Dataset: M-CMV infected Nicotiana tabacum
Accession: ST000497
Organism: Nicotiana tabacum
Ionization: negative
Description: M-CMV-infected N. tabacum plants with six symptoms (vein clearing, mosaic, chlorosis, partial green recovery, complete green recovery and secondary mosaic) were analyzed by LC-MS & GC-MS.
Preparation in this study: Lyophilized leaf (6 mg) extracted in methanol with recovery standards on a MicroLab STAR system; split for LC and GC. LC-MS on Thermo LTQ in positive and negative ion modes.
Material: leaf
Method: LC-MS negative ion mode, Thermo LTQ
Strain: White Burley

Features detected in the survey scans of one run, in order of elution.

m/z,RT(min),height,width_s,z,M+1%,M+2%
847.3,4.42,1.3e3,3,1,58,-
577.3,4.42,7.9e2,10,-,-,-
210.1,4.42,7.3e2,8,-,-,-
425.3,4.42,7.2e2,2,-,-,-
863.4,4.42,6.0e2,4,-,-,-
667.5,4.42,5.2e2,6,-,-,-
640.4,4.42,5.0e2,5,-,-,-
872.1,4.42,5.0e2,4,-,-,-
401.1,4.42,1.9e3,3,-,-,-
869.3,4.42,7.9e2,3,1,63,-
314.4,4.42,7.3e2,9,-,-,-
576.5,4.42,5.6e2,6,-,-,-
327.3,4.43,3.9e3,3,-,-,-
715.1,4.43,2.6e3,3,1,32,16
390.2,4.43,2.2e3,2,1,35,-
465.3,4.43,1.0e3,3,-,-,-
301.0,4.43,9.5e2,2,-,-,-
417.1,4.43,6.9e2,9,-,-,-
266.7,4.43,5.5e2,3,-,-,-
362.2,4.44,3.8e3,2,1,27,21
90.2,4.44,3.2e3,23,-,-,-
569.1,4.44,1.6e3,2,1,29,-
525.2,4.44,8.3e2,2,-,-,-
591.3,4.44,8.2e2,4,-,-,-
618.6,4.44,7.4e2,5,-,-,-
568.3,4.44,7.1e2,2,-,-,-
612.8,4.44,5.8e2,5,-,-,-
470.7,4.44,5.2e2,4,-,-,-
853.4,4.44,4.7e2,6,-,-,-
305.2,4.45,1.4e3,4,-,-,-
375.2,4.45,8.9e2,4,-,-,-
370.6,4.45,7.7e2,9,-,-,-
258.9,4.45,7.6e2,18,-,-,-
577.1,4.45,6.4e2,7,-,-,-
313.2,4.45,6.3e2,5,-,-,-
592.7,4.45,6.3e2,14,-,-,-
475.1,4.45,5.1e2,9,-,-,-
365.3,4.45,5.1e2,3,-,-,-
675.3,4.45,5.1e2,9,-,-,-
616.3,4.45,5.0e2,16,-,-,-
961.3,4.45,4.9e2,9,-,-,-
531.3,4.46,2.4e3,2,-,-,-
623.2,4.46,1.0e3,3,-,-,-
437.1,4.46,7.8e2,3,-,-,-
643.5,4.46,5.9e2,6,-,-,-
707.2,4.46,5.7e2,5,-,-,-
517.4,4.46,5.3e2,9,-,-,-
395.1,4.47,1.4e3,3,1,33,30
459.1,4.47,4.9e2,5,-,-,-
268.3,4.47,4.8e2,10,-,-,-
579.0,4.47,4.8e2,7,-,-,-
554.4,4.47,7.5e2,3,-,-,-
389.3,4.47,7.4e2,4,-,-,-
306.5,4.47,5.8e2,6,-,-,-
703.3,4.47,4.9e2,9,1,61,-
307.2,4.48,2.9e3,2,1,27,-
313.4,4.48,1.4e3,5,-,-,-
312.6,4.48,1.0e3,2,-,-,-
483.2,4.48,5.2e2,6,-,-,-
501.1,4.48,5.1e2,3,-,-,-
388.6,4.49,6.6e2,14,-,-,-
478.4,4.49,6.5e2,8,-,-,-
418.8,4.49,6.0e2,4,-,-,-
440.9,4.49,5.7e2,5,-,-,-
573.4,4.49,5.6e2,7,-,-,-
801.4,4.49,5.3e2,2,-,-,-
378.2,4.49,5.2e2,9,-,-,-
477.3,4.49,5.1e2,10,-,-,-
84.1,4.49,4.7e2,31,-,-,-
327.3,4.50,3.2e3,4,-,-,-
250.9,4.50,2.4e3,27,1,25,-
328.5,4.50,1.3e3,4,-,-,-
280.5,4.50,1.1e3,24,-,-,-
364.9,4.50,7.2e2,3,-,-,-
410.9,4.50,6.7e2,7,-,-,-
379.0,4.50,6.3e2,7,-,-,-
498.4,4.50,6.0e2,7,-,-,-
392.7,4.50,5.5e2,6,-,-,-
497.3,4.50,4.9e2,7,-,-,-
500.6,4.50,4.9e2,4,-,-,-
309.2,4.51,1.9e3,5,-,-,-
851.5,4.51,8.2e2,2,1,51,-
499.3,4.51,6.6e2,11,-,-,-
549.1,4.51,6.4e2,5,-,-,-
291.1,4.51,5.7e2,4,-,-,-
469.2,4.51,4.9e2,5,-,-,-
602.6,4.51,4.9e2,9,-,-,-
410.4,4.52,6.7e2,11,-,-,-
530.8,4.52,6.2e2,4,-,-,-
726.5,4.52,6.0e2,9,-,-,-
537.2,4.52,5.6e2,4,-,-,-
292.1,4.52,5.4e2,3,-,-,-
492.4,4.52,5.2e2,15,-,-,-
621.3,4.52,2.2e3,2,1,25,25
96.2,4.52,2.1e3,10,-,-,-
409.4,4.52,1.4e3,3,-,-,-
412.6,4.52,6.8e2,4,-,-,-
503.1,4.52,4.7e2,10,-,-,-
714.8,4.53,5.6e2,5,-,-,-
489.2,4.53,5.1e2,6,-,-,-
377.1,4.53,4.9e2,11,-,-,-
458.6,4.53,4.9e2,12,-,-,-
420.3,4.53,4.8e2,7,-,-,-
263.2,4.54,8.7e2,4,-,-,-
520.5,4.54,7.3e2,4,-,-,-
383.0,4.54,6.9e2,10,-,-,-
357.4,4.54,6.0e2,5,-,-,-
258.3,4.54,5.1e2,8,-,-,-
202.1,4.54,5.0e2,42,-,-,-
392.3,4.54,5.0e2,5,-,-,-
482.8,4.54,4.8e2,6,-,-,-
325.2,4.55,3.3e3,2,1,26,-
519.4,4.55,1.2e3,4,-,-,-
771.4,4.55,9.9e2,2,1,38,-
361.2,4.55,7.7e2,11,-,-,-
404.8,4.55,7.6e2,9,-,-,-
320.9,4.55,7.2e2,7,-,-,-
481.4,4.55,6.2e2,11,-,-,-
501.0,4.55,5.8e2,5,-,-,-
407.3,4.55,5.8e2,7,-,-,-
338.6,4.55,5.8e2,2,-,-,-
542.4,4.55,5.7e2,3,-,-,-
433.0,4.55,5.2e2,7,-,-,-
479.5,4.55,5.2e2,7,-,-,-
603.5,4.55,4.9e2,4,1,52,-
491.2,4.55,4.9e2,13,-,-,-
523.1,4.56,2.2e3,2,-,-,-
349.3,4.56,1.0e3,6,-,-,-
352.8,4.56,6.7e2,2,-,-,-
693.4,4.56,6.0e2,4,-,-,-
368.4,4.56,5.6e2,5,-,-,-
299.3,4.57,8.0e2,2,-,-,-
176.1,4.57,5.3e2,44,-,-,-
128.1,4.57,1.6e3,129,-,-,-
296.6,4.57,7.2e2,4,-,-,-
316.5,4.57,5.7e2,4,-,-,-
763.1,4.57,5.2e2,5,-,-,-
746.2,4.58,1.7e3,3,-,-,-
385.2,4.58,7.8e2,3,-,-,-
446.9,4.58,5.2e2,3,-,-,-
559.3,4.58,4.7e2,5,-,-,-
307.2,4.59,2.0e3,2,-,-,-
272.9,4.59,1.2e3,14,1,28,-
371.0,4.59,9.7e2,9,-,-,-
383.4,4.59,7.8e2,3,-,-,-
266.6,4.59,7.2e2,6,-,-,-
378.6,4.59,7.0e2,4,-,-,-
451.4,4.59,6.3e2,5,1,45,-
535.1,4.59,5.5e2,6,-,-,-
777.3,4.59,4.7e2,6,-,-,-
308.4,4.60,9.3e2,3,-,-,-
334.4,4.60,7.7e2,5,-,-,-
419.2,4.60,6.4e2,5,-,-,-
424.9,4.60,5.6e2,5,-,-,-
598.5,4.60,5.0e2,5,-,-,-
543.3,4.60,4.8e2,8,-,-,-
539.5,4.61,2.0e3,2,1,30,14
335.1,4.61,8.7e2,3,1,35,-
561.3,4.61,6.2e2,3,-,-,-
661.0,4.61,6.1e2,7,-,-,-
497.7,4.61,5.2e2,3,-,-,-
673.3,4.61,4.9e2,10,-,-,-
264.9,4.62,1.4e3,19,-,-,-
440.5,4.62,9.4e2,17,-,-,-
537.5,4.62,7.7e2,4,-,-,-
691.1,4.62,6.4e2,3,-,-,-
577.5,4.62,5.9e2,6,-,-,-
389.0,4.62,5.9e2,6,-,-,-
431.3,4.62,5.6e2,5,-,-,-
724.8,4.62,5.3e2,5,-,-,-
344.4,4.62,5.2e2,7,-,-,-
376.4,4.62,5.1e2,2,-,-,-
502.7,4.62,5.0e2,8,-,-,-
837.5,4.62,4.9e2,9,-,-,-
236.2,4.62,4.8e2,12,-,-,-
583.0,4.62,2.8e3,2,1,39,-
433.4,4.62,2.3e3,2,1,24,-
578.5,4.62,1.4e3,3,-,-,-
359.1,4.62,6.5e2,3,-,-,-
696.9,4.62,6.1e2,9,-,-,-
605.1,4.62,5.9e2,3,-,-,-
628.7,4.62,5.6e2,5,-,-,-
538.4,4.62,5.6e2,11,-,-,-
565.2,4.62,5.4e2,5,-,-,-
682.6,4.62,5.3e2,4,-,-,-
579.4,4.63,4.0e3,2,1,31,11
642.5,4.63,6.2e2,7,-,-,-
367.3,4.63,5.0e2,7,-,-,-
753.1,4.63,4.9e2,6,-,-,-
684.5,4.64,8.6e2,4,-,-,-
289.1,4.64,7.5e2,5,-,-,-
725.3,4.64,7.5e2,3,-,-,-
601.4,4.64,7.2e2,3,-,-,-
646.5,4.64,5.2e2,8,-,-,-
600.6,4.64,5.0e2,7,-,-,-
689.0,4.64,5.0e2,4,-,-,-
704.8,4.65,7.0e2,3,-,-,-
404.9,4.65,5.8e2,3,-,-,-
323.3,4.66,3.1e3,2,1,27,-
835.3,4.66,1.4e3,2,1,43,-
683.4,4.66,1.0e3,7,-,-,-
489.3,4.66,8.0e2,4,1,40,-
247.1,4.66,7.7e2,25,-,-,-
371.1,4.66,7.3e2,5,-,-,-
351.0,4.66,6.1e2,4,-,-,-
414.2,4.66,4.9e2,8,-,-,-
174.2,4.67,2.8e3,2,-,-,-
253.2,4.67,1.0e3,19,-,-,-
386.2,4.67,6.9e2,4,-,-,-
364.1,4.67,6.0e2,3,-,-,-
428.7,4.67,6.0e2,14,-,-,-
641.3,4.67,5.3e2,12,-,-,-
402.1,4.67,4.7e2,6,-,-,-
307.1,4.67,1.1e3,3,-,-,-
747.3,4.67,8.9e2,3,-,-,-
388.5,4.67,5.7e2,5,-,-,-
665.4,4.67,4.9e2,6,-,-,-
664.8,4.67,4.8e2,4,-,-,-
368.2,4.67,4.8e2,8,-,-,-
699.1,4.68,2.3e3,2,1,50,-
555.3,4.68,1.9e3,2,1,16,-
563.4,4.68,1.2e3,3,-,-,-
685.5,4.68,7.3e2,6,-,-,-
240.1,4.68,6.7e2,8,-,-,-
556.1,4.68,6.3e2,2,-,-,-
217.1,4.68,5.7e2,9,-,-,-
597.5,4.68,5.7e2,9,-,-,-
766.9,4.68,5.5e2,3,-,-,-
812.8,4.68,5.0e2,4,-,-,-
272.3,4.68,4.9e2,2,-,-,-
634.7,4.68,4.7e2,6,1,63,-
239.1,4.69,1.8e3,4,-,-,-
168.1,4.69,1.4e3,72,-,-,-
178.3,4.69,1.2e3,6,-,-,-
426.6,4.69,5.8e2,3,-,-,-
370.2,4.69,5.8e2,3,-,-,-
332.6,4.69,5.4e2,6,-,-,-
602.7,4.69,5.2e2,6,-,-,-
209.2,4.70,1.6e3,4,-,-,-
261.1,4.70,9.3e2,6,-,-,-
282.3,4.70,8.4e2,18,-,-,-
337.3,4.70,6.0e2,3,-,-,-
510.2,4.70,4.8e2,4,-,-,-
453.3,4.71,2.5e3,2,1,41,-
372.6,4.71,7.8e2,6,-,-,-
833.4,4.71,6.5e2,3,-,-,-
321.3,4.71,6.0e2,2,-,-,-
340.5,4.71,6.0e2,5,-,-,-
573.0,4.71,5.4e2,6,-,-,-
300.7,4.71,4.8e2,2,-,-,-
462.0,4.71,4.7e2,8,-,-,-
565.4,4.71,9.2e2,3,-,-,-
537.1,4.71,8.8e2,2,-,-,-
483.2,4.71,7.3e2,6,-,-,-
598.5,4.71,7.0e2,5,-,-,-
403.0,4.71,6.9e2,19,-,-,-
187.1,4.72,2.9e3,5,-,-,-
599.4,4.72,1.1e3,2,-,-,-
370.8,4.72,9.9e2,12,-,-,-
591.2,4.72,8.6e2,5,-,-,-
525.3,4.72,8.0e2,4,-,-,-
262.3,4.72,8.0e2,4,-,-,-
671.2,4.72,7.7e2,6,-,-,-
476.6,4.72,7.2e2,5,-,-,-
316.3,4.72,5.8e2,3,-,-,-
417.1,4.72,5.7e2,11,-,-,-
545.4,4.72,4.9e2,7,-,-,-
333.3,4.73,1.1e3,3,-,-,-
499.2,4.73,7.9e2,8,-,-,-
547.6,4.73,5.7e2,5,-,-,-
719.1,4.73,4.9e2,4,-,-,-
645.4,4.74,8.6e2,4,-,-,-
258.5,4.74,7.9e2,3,-,-,-
210.1,4.74,7.9e2,10,-,-,-
544.5,4.74,6.0e2,7,-,-,-
604.9,4.74,5.9e2,9,-,-,-
602.5,4.74,5.5e2,4,-,-,-
744.7,4.74,5.0e2,4,-,-,-
270.3,4.75,2.8e3,2,-,-,-
395.2,4.75,2.4e3,2,1,29,-
586.2,4.75,2.0e3,2,-,-,-
567.4,4.75,1.6e3,4,-,-,-
421.1,4.75,9.2e2,2,-,-,-
653.5,4.75,8.4e2,5,-,-,-
390.7,4.75,8.1e2,3,-,-,-
610.5,4.75,8.1e2,3,-,-,-
265.4,4.75,7.9e2,3,-,-,-
412.8,4.75,7.3e2,7,-,-,-
399.1,4.75,7.2e2,5,-,-,-
501.3,4.75,7.1e2,13,-,-,-
473.1,4.75,6.8e2,5,-,-,-
658.9,4.75,6.7e2,6,-,-,-
672.6,4.75,6.6e2,3,-,-,-
582.6,4.75,6.5e2,6,-,-,-
502.3,4.75,6.0e2,4,-,-,-
625.6,4.75,6.0e2,3,-,-,-
775.8,4.75,5.9e2,6,-,-,-
603.8,4.75,5.5e2,5,-,-,-
624.8,4.75,5.4e2,11,-,-,-
614.4,4.75,5.4e2,7,-,-,-
633.3,4.75,5.3e2,4,-,-,-
566.3,4.75,5.1e2,6,-,-,-
388.1,4.75,4.9e2,4,-,-,-
568.9,4.76,2.7e3,2,-,-,-
328.5,4.76,2.3e3,2,-,-,-
356.2,4.76,1.4e3,4,-,-,-
111.1,4.76,1.3e3,3,-,-,-
609.2,4.76,1.2e3,2,-,-,-
479.1,4.76,1.1e3,2,-,-,-
480.1,4.76,8.1e2,5,-,-,-
392.8,4.76,7.0e2,8,-,-,-
637.3,4.76,6.7e2,4,-,-,-
643.3,4.76,6.3e2,14,-,-,-
668.8,4.76,6.1e2,11,-,-,-
754.7,4.76,6.1e2,4,-,-,-
517.2,4.76,6.0e2,12,-,-,-
708.0,4.76,5.9e2,7,-,-,-
712.7,4.76,5.4e2,13,-,-,-
631.2,4.76,5.2e2,7,-,-,-
626.7,4.76,5.1e2,4,-,-,-
677.1,4.76,4.8e2,4,-,-,-
460.6,4.76,4.7e2,6,-,-,-
264.4,4.76,1.8e3,12,-,-,-
751.6,4.76,1.2e3,1,-,-,-
389.0,4.76,7.7e2,11,-,-,-
362.3,4.76,7.2e2,7,-,-,-
640.6,4.76,6.2e2,7,-,-,-
577.1,4.76,5.4e2,11,-,-,-
436.4,4.76,5.0e2,7,-,-,-
724.3,4.77,5.6e2,6,-,-,-
400.2,4.77,5.1e2,14,-,-,-
739.4,4.77,5.0e2,6,-,-,-
220.4,4.78,1.4e3,4,-,-,-
361.1,4.78,7.8e2,2,-,-,-
489.4,4.78,6.2e2,2,-,-,-
657.7,4.78,5.5e2,9,-,-,-
634.1,4.78,5.1e2,4,-,-,-
677.5,4.78,5.0e2,3,-,-,-
708.8,4.79,5.8e2,7,-,-,-
363.2,4.79,5.8e2,7,-,-,-
531.4,4.79,4.9e2,5,-,-,-
350.5,4.80,6.9e2,10,-,-,-
298.4,4.80,6.3e2,8,-,-,-
422.7,4.80,4.8e2,3,-,-,-
423.3,4.81,1.7e3,3,1,34,-
483.0,4.81,1.0e3,3,-,-,-
505.2,4.81,6.4e2,7,-,-,-
561.4,4.81,6.4e2,4,-,-,-
367.2,4.81,5.5e2,7,-,-,-
411.1,4.81,5.2e2,2,-,-,-
632.4,4.81,5.2e2,4,-,-,-
673.3,4.81,1.6e3,3,1,33,-
258.5,4.81,5.2e2,6,-,-,-
343.3,4.82,3.3e3,4,-,-,-
575.3,4.82,2.0e3,2,1,40,-
280.6,4.82,1.1e3,5,-,-,-
508.2,4.82,1.0e3,2,-,-,-
396.2,4.82,7.8e2,2,-,-,-
551.1,4.82,5.9e2,6,-,-,-
509.2,4.82,5.8e2,8,-,-,-
716.4,4.82,5.2e2,4,-,-,-
438.9,4.82,4.9e2,6,-,-,-
386.9,4.83,8.1e2,7,-,-,-
506.9,4.83,7.0e2,6,-,-,-
566.7,4.83,5.5e2,3,-,-,-
493.0,4.83,5.5e2,4,-,-,-
503.4,4.84,1.6e3,3,1,42,-
383.2,4.84,1.2e3,4,-,-,-
629.2,4.84,6.7e2,3,-,-,-
681.2,4.84,5.5e2,11,-,-,-
539.4,4.84,5.0e2,2,-,-,-
522.7,4.85,6.8e2,8,-,-,-
410.1,4.85,5.9e2,3,-,-,-
653.3,4.85,5.6e2,4,-,-,-
478.4,4.85,5.3e2,9,-,-,-
391.2,4.85,5.1e2,10,-,-,-
740.4,4.85,5.0e2,6,-,-,-
368.1,4.85,4.9e2,3,-,-,-
665.3,4.85,4.8e2,4,-,-,-
356.7,4.85,1.7e3,4,-,-,-
357.4,4.85,8.5e2,5,-,-,-
646.5,4.85,6.9e2,6,-,-,-
628.3,4.85,6.1e2,8,-,-,-
371.3,4.86,1.1e3,2,-,-,-
707.2,4.86,1.0e3,6,-,-,-
362.7,4.86,8.6e2,5,-,-,-
518.4,4.86,5.7e2,5,-,-,-
489.2,4.87,2.2e3,2,1,35,-
287.3,4.87,1.8e3,2,-,-,-
432.5,4.87,5.6e2,7,-,-,-
412.4,4.87,5.5e2,3,-,-,-
690.4,4.87,5.4e2,10,-,-,-
636.9,4.87,5.2e2,6,-,-,-
893.2,4.87,5.0e2,6,-,-,-
619.4,4.88,1.6e3,2,1,57,-
328.4,4.88,1.4e3,2,-,-,-
521.4,4.88,1.4e3,9,-,-,-
481.5,4.88,5.3e2,3,-,-,-
427.1,4.88,4.7e2,12,-,-,-
505.4,4.89,3.5e3,2,1,26,-
